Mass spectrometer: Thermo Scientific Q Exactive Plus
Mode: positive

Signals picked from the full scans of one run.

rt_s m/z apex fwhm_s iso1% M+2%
56 191.0912 7.1e5 7 - -
58 195.1226 3.0e6 7 9 -
58 209.1018 6.8e5 7 - -
59 213.9796 1.3e6 8 - -
59 168.0291 4.6e5 8 - -
59 103.0541 5.3e5 8 - -
60 254.1596 9.8e5 8 - -
60 240.1804 8.4e5 8 9 -
62 98.5120 2.8e6 12 - -
62 113.9636 1.8e6 16 - -
62 110.0200 5.4e5 10 - -
64 128.0192 7.7e5 4 9 14
67 172.9770 8.9e5 18 4 -
67 128.9507 4.9e5 17 - -
74 159.9692 5.5e5 12 - -
74 182.9851 5.0e5 21 - -
75 141.9586 8.4e5 22 - -
75 121.0317 7.3e5 13 - -
76 224.0916 3.8e6 2 - -
76 273.1443 3.6e6 2 - -
76 203.1024 3.4e6 4 - -
76 186.0760 2.7e6 3 - -
76 230.1135 2.7e6 2 - -
76 244.1292 2.6e6 2 - -
76 247.1288 2.6e6 3 - -
76 84.0445 2.5e6 4 - -
76 212.1392 2.5e6 2 - -
76 188.0916 2.5e6 4 8 -
76 256.1290 2.3e6 2 - -
76 155.0814 2.3e6 3 - -
76 128.1069 2.2e6 3 - -
76 276.1076 2.2e6 3 - -
76 162.0583 2.2e6 2 - -
76 158.0811 2.2e6 3 - -
76 371.1009 2.2e6 9 27 22
76 294.1181 2.1e6 3 - -
76 230.1863 2.1e6 2 - -
76 246.1083 2.0e6 3 - -
76 138.0428 2.0e6 2 - -
76 289.1391 1.8e6 3 - -
76 110.0600 1.7e6 2 - -
76 274.0921 1.6e6 2 - -
76 87.0263 1.6e6 2 - -
76 169.0356 1.6e6 2 - -
76 154.0377 1.5e6 2 - -
76 194.0845 1.5e6 2 - -
76 190.1072 1.5e6 3 - -
76 218.1023 1.5e6 3 - -
76 206.1022 1.4e6 3 - -
76 110.0348 1.3e6 2 - -
76 320.1449 1.3e6 2 - -
76 172.0968 1.3e6 3 - -
76 240.0865 1.3e6 2 - -
76 198.0759 1.3e6 3 - -
76 254.1246 1.2e6 2 - -
76 107.0702 1.1e6 3 - -
76 266.1245 1.1e6 2 - -
76 176.1280 1.1e6 2 - -
76 150.0771 1.1e6 2 - -
76 164.0740 1.1e6 2 - -
76 205.1005 1.1e6 2 - -
76 148.0426 1.1e6 2 - -
76 85.0285 1.0e6 3 - -
76 140.0341 1.0e6 2 - -
76 200.1028 9.5e5 5 - -
76 244.0815 9.3e5 3 - -
76 162.0759 9.3e5 3 - -
76 132.1130 9.2e5 2 - -
76 114.0548 9.1e5 5 - -
76 219.1339 9.1e5 3 - -
76 277.1393 9.0e5 5 - -
76 208.0639 9.0e5 2 - -
76 290.1344 8.4e5 2 - -
76 89.0597 8.4e5 4 - -
76 181.0971 8.4e5 2 - -
76 216.0866 8.2e5 3 - -
76 136.0617 8.2e5 2 - -
76 119.0833 7.9e5 3 - -
76 171.0652 7.8e5 2 - -
76 168.0655 7.8e5 3 - -
76 248.1129 7.7e5 2 - -
76 186.1123 7.7e5 5 - -
76 315.1548 7.7e5 2 - -
76 303.1550 7.4e5 2 - -
76 95.0603 7.3e5 3 - -
76 291.1548 7.3e5 3 - -
76 176.0916 7.2e5 3 - -
76 228.0866 7.2e5 2 - -
76 106.0487 7.2e5 3 - -
76 216.0979 7.1e5 3 - -
76 259.1288 7.0e5 2 - -
76 172.0604 6.7e5 6 - -
76 278.1243 6.6e5 2 - -
76 256.0814 6.5e5 3 - -
76 321.1652 6.5e5 2 - -
76 148.0966 6.5e5 3 - -
76 269.1606 6.4e5 2 - -
76 260.1240 6.2e5 4 - -
76 393.1863 6.2e5 2 - -
76 131.0338 6.2e5 2 - -
76 233.1131 6.2e5 2 - -
76 131.0704 6.1e5 328 - -
76 228.0976 6.1e5 2 - -
76 199.1075 6.0e5 2 - -
76 333.1653 5.9e5 2 - -
76 275.1235 5.7e5 2 - -
76 215.1027 5.7e5 3 - -
76 318.1294 5.7e5 2 - -
76 142.0497 5.7e5 3 - -
76 232.1179 5.6e5 2 - -
76 247.0925 5.5e5 2 - -
76 258.1082 5.5e5 3 - -
76 222.1123 5.5e5 3 17 -
76 103.0388 5.4e5 4 - -
76 246.0978 5.3e5 2 - -
76 188.1282 5.3e5 3 - -
76 162.1125 5.3e5 3 - -
76 206.1385 5.1e5 2 - -
76 206.0481 5.1e5 2 - -
76 170.0810 5.1e5 4 - -
76 267.1337 5.1e5 2 - -
76 226.1185 5.0e5 2 - -
76 317.1705 5.0e5 2 - -
76 212.1027 5.0e5 4 - -
76 163.0612 4.9e5 3 - -
76 234.0972 4.8e5 2 - -
76 144.0654 4.7e5 4 - -
76 81.0449 4.7e5 3 - -
76 242.1022 4.7e5 2 - -
76 156.0656 4.7e5 4 - -
76 111.0440 4.6e5 4 - -
76 179.5840 4.6e5 2 - -
76 247.1650 4.6e5 2 - -
76 210.0757 4.4e5 2 - -
76 263.1600 4.3e5 2 - -
77 218.0846 7.5e5 3 - -
77 184.0603 4.6e5 4 - -
78 142.0862 1.2e6 5 - -
78 226.1072 9.2e5 4 - -
79 190.0708 2.2e6 4 8 -
79 371.1444 7.4e5 4 17 -
79 256.1178 5.9e5 4 - -
79 164.0566 5.7e5 4 - -
79 168.0145 5.6e5 5 - -
80 318.1193 2.6e6 5 14 -
81 240.1803 9.1e5 13 13 -
81 257.1494 7.3e5 4 - -
82 268.1038 2.9e6 4 10 -
82 91.0541 2.8e6 5 7 -
82 95.0491 1.9e6 4 - -
82 363.1546 1.8e6 4 19 -
82 332.1350 9.0e5 3 19 -
82 144.1018 8.0e5 5 - -
82 107.0489 5.3e5 9 - -
82 103.0541 4.5e5 16 - -
82 205.1182 1.0e6 4 - -
82 272.1238 6.8e5 5 - -
84 497.1969 8.2e5 5 19 -
84 254.1596 7.4e5 11 - -
84 142.1226 6.1e5 4 - -
85 318.1293 4.6e5 5 - -
86 256.0848 1.3e6 5 8 -
86 232.1291 6.1e5 4 - -
86 475.1915 5.7e5 7 21 -
86 252.1090 4.6e5 5 - -
86 246.1447 4.4e5 5 - -
87 189.1232 2.3e6 5 9 -
87 167.0895 9.2e5 23 - -
88 425.2124 2.3e6 5 19 -
88 102.0266 1.7e6 5 15 -
88 119.0339 9.7e5 5 - -
88 316.1000 8.7e5 6 13 -
88 284.0987 8.5e5 5 - -
88 138.0546 6.2e5 5 - -
88 298.9874 5.9e5 9 - -
88 609.2107 5.6e5 4 - -
88 132.0926 4.8e5 4 - -
88 332.0738 4.5e5 5 - -
89 132.1070 2.6e6 14 - -
89 132.0965 2.4e6 7 - -
89 240.0864 2.1e6 7 12 -
89 407.9981 1.5e6 8 12 -
89 290.9796 7.0e5 9 - -
89 233.1494 6.6e5 5 - -
89 132.0938 5.9e5 5 - -
89 307.9823 5.0e5 10 - -
90 213.9795 1.5e6 11 6 -
90 198.0759 8.8e5 5 - -
90 132.0951 8.4e5 9 - -
90 319.1133 7.0e5 5 - -
90 219.1338 1.4e6 5 10 -
90 121.0647 1.4e6 6 8 -
90 129.1021 5.3e5 5 - -
90 138.0913 4.3e5 5 - -
93 193.0970 5.8e5 5 10 -
93 233.1131 6.0e5 5 - -
94 229.1182 1.7e6 6 12 12
95 213.1231 6.4e5 7 - -
96 230.1134 2.3e6 6 9 3
96 98.5119 2.1e6 9 - -
96 217.1546 1.1e6 6 11 -
96 261.1443 5.1e5 16 15 -
97 220.1179 6.7e5 23 - -
97 242.1133 5.0e5 7 - -
98 152.0567 7.7e5 5 - -
100 227.1501 6.1e5 6 - -
103 88.0757 3.5e6 26 - -
103 188.0917 8.8e5 7 9 -
103 146.0812 6.3e5 8 8 -
103 253.0930 4.8e5 10 12 -
104 184.0604 1.8e6 7 8 -
104 239.1138 7.4e5 9 11 -
105 151.0965 2.9e6 7 - -
105 153.0407 1.2e6 7 - -
106 190.1073 7.7e5 5 8 -
107 152.1070 6.3e5 6 9 -
108 196.1542 3.7e6 9 8 -
109 168.1231 1.6e6 7 6 -
112 210.1336 8.9e5 6 10 -
113 434.1887 9.9e5 6 18 9
116 121.0648 1.1e6 15 8 -
116 138.0913 8.4e5 8 9 -
117 285.0828 6.1e5 7 11 -
117 203.1390 5.4e5 7 10 -
119 212.0553 1.2e6 7 10 -
123 208.0604 4.4e5 63 - -
126 98.5120 2.7e6 208 - -
127 353.1969 1.1e6 5 22 -
128 144.0477 1.2e6 7 - -
132 115.0390 4.9e5 10 5 -
139 217.1548 9.2e5 8 11 -
149 210.0760 2.0e6 7 10 -
149 285.1443 5.1e5 11 16 -
150 215.1391 2.6e6 35 - -
150 113.9637 1.5e6 64 3 -
150 173.1648 7.2e5 8 10 -
151 88.0757 2.8e6 19 - -
152 166.0786 4.4e5 11 - -
157 127.0501 3.2e6 10 5 -
158 91.0541 5.6e5 14 - -
159 166.0785 9.3e5 7 - -
159 158.9615 1.2e6 270 - -
159 99.5123 4.6e5 256 - -
161 167.0836 6.7e5 9 - -
161 182.9852 4.4e5 155 - -
161 131.0491 2.0e6 9 8 -
161 149.0597 1.3e6 9 11 -
161 141.9586 6.4e5 138 - -
161 205.0973 6.0e5 92 15 -
162 107.0490 1.3e6 10 8 -
162 91.0541 8.4e5 7 - -
162 331.1649 5.0e5 6 20 -
165 139.9822 6.0e5 233 - -
166 219.1339 4.5e5 9 10 -
170 191.0913 7.1e5 11 8 -
171 254.1598 1.5e6 11 11 -
172 113.9638 1.3e6 42 - -
172 255.1452 1.1e6 11 11 -
173 238.1187 8.3e5 10 10 -
178 88.0758 2.0e6 37 - -
181 203.1392 9.3e5 8 8 -
181 154.0500 8.4e5 8 7 -
183 160.0969 6.4e5 10 7 -
185 115.0390 7.2e5 8 5 -
188 271.1289 7.7e5 10 15 -
191 233.1498 4.8e5 8 10 -
193 189.1234 2.7e6 8 8 -
196 162.9983 5.0e5 334 - -
202 261.1446 1.6e6 8 12 -
202 243.1341 5.1e5 8 15 -
203 212.1493 8.9e5 11 8 -
211 254.1598 3.8e6 8 10 1
211 209.1021 1.7e6 8 8 -
213 210.1701 5.2e5 8 7 -
218 91.0390 6.4e5 13 - -
219 203.1392 4.7e5 7 8 -
222 189.1234 6.4e5 7 9 -
234 162.0550 1.8e6 6 9 -
236 279.1340 2.8e6 8 17 1
237 212.1031 4.4e5 5 11 -
238 88.0758 2.1e6 27 - -
240 206.0450 4.7e5 4 - -
243 231.1706 9.4e5 5 9 -
244 187.1442 1.8e6 6 9 -
245 254.1501 1.9e6 5 12 -
245 299.2079 5.4e5 5 13 -
245 117.0547 4.5e5 6 - -
245 196.1181 4.4e5 6 - -
246 224.1495 1.5e6 5 8 -
246 179.0915 7.2e5 6 7 -
246 192.0690 6.0e5 5 8 -
251 115.0754 9.5e5 5 6 -
252 248.1144 5.7e5 4 10 -
260 235.1178 2.4e6 4 10 -
260 270.1549 2.1e6 7 10 -
262 245.1498 4.8e5 4 10 -
263 88.0758 2.3e6 15 - -
264 255.1341 3.6e6 4 12 -
265 285.1447 2.5e6 4 13 -
265 231.1706 2.5e6 6 9 -
268 269.1133 9.5e5 4 14 -
268 261.1310 7.4e5 4 10 -
268 133.0859 5.7e5 4 - -
268 229.1187 4.4e5 4 - -
269 261.1446 6.3e5 4 - -
269 156.1021 4.6e5 12 - -
272 409.1870 1.6e6 3 20 -
272 146.0601 9.7e5 4 10 -
272 159.0918 8.5e5 4 - -
272 118.0651 5.2e5 5 8 -
272 132.0808 5.1e5 4 - -
272 130.0651 4.9e5 6 - -
272 144.0808 4.6e5 5 - -
273 275.1102 1.2e6 3 12 -
273 277.1185 6.0e5 4 17 -
273 315.1186 3.1e6 4 14 -
275 116.0706 7.5e5 28 6 -
278 209.1386 3.3e6 8 9 -
278 312.1655 5.1e5 4 12 -
279 254.1964 2.4e6 7 11 -
279 316.1968 1.3e6 11 11 -
279 158.1178 1.1e6 5 8 -
279 187.1807 5.9e5 4 - -
281 218.1390 2.0e6 4 10 -
281 326.0378 4.5e5 3 - -
283 118.0863 2.6e6 145 - -
283 314.2076 1.2e6 7 15 -
283 261.1447 7.5e5 4 11 -
284 187.1442 9.2e5 4 9 -
286 255.0977 2.6e6 4 11 -
286 300.1557 9.6e5 4 13 -
286 237.0872 6.2e5 4 10 -
288 296.1608 5.3e5 3 - -
289 251.1028 5.2e5 3 11 -
289 226.0713 1.5e6 5 10 -
289 231.1706 1.1e6 5 10 -
291 226.0950 1.9e6 4 8 -
293 210.6341 9.6e5 4 21 -
295 201.1598 1.5e6 4 9 -
296 218.1026 4.5e5 4 - -
297 342.2123 3.6e6 5 16 2
297 279.1440 1.3e6 3 13 -
297 315.1844 8.0e5 8 - -
297 327.0217 6.3e5 3 14 -
297 250.0745 4.7e5 4 - -
298 282.0974 4.8e5 3 14 -
300 386.2282 1.2e6 5 23 -
301 181.0973 4.3e5 24 - -
303 223.1178 3.8e6 5 8 -
303 268.1756 1.9e6 7 13 -
303 240.1443 1.3e6 4 10 -
303 305.1571 9.3e5 5 11 -
303 89.0597 7.0e5 11 - -
303 174.1127 6.0e5 19 10 -
304 285.1446 2.5e6 4 13 -
304 156.1021 5.1e5 17 9 -
305 88.0758 2.5e6 41 - -
306 246.6449 1.2e6 3 - -
306 233.1288 2.2e6 4 14 -
306 114.0955 4.7e5 41 13 19
308 297.1547 3.5e6 3 12 -
308 360.2229 1.5e6 9 16 -
308 265.1549 1.2e6 4 18 -
309 146.0601 4.9e5 5 - -
310 295.1290 4.8e5 5 17 -
310 282.1549 8.5e5 4 - -
310 254.1236 7.0e5 4 - -
310 248.1412 6.5e5 7 - -
311 88.0758 2.4e6 6 - -
312 299.1240 7.1e5 3 13 -
314 328.1605 6.3e5 3 - -
314 356.1917 5.2e5 3 - -
315 298.2226 3.1e6 5 14 -
315 270.1913 2.3e6 6 11 -
316 291.1341 4.6e5 6 18 -
318 245.1863 1.2e6 3 11 -
318 237.1236 6.5e5 4 10 -
320 208.0607 1.0e6 4 11 -
321 269.1135 5.2e5 4 - -
324 88.0759 2.4e6 41 - -
325 221.1651 8.4e5 4 11 -
325 295.1654 6.0e5 4 20 -
326 283.1291 1.6e6 3 - -
326 287.1241 1.4e6 4 12 -
326 374.1923 1.4e6 4 16 -
326 679.2435 1.3e6 4 33 -
326 271.1291 1.2e6 4 - -
326 255.1341 1.0e6 3 - -
326 351.1162 1.0e6 7 13 -
326 266.1264 1.0e6 3 - -
326 323.1704 7.7e5 4 16 -
326 225.1236 7.6e5 3 - -
326 183.1130 7.2e5 4 - -
326 241.1185 6.0e5 3 - -
326 217.0974 5.2e5 5 - -
326 273.1449 5.0e5 4 - -
326 279.0976 4.6e5 4 - -
327 227.1029 1.5e6 4 15 -
327 215.1030 9.4e5 4 - -
327 169.0974 9.2e5 5 - -
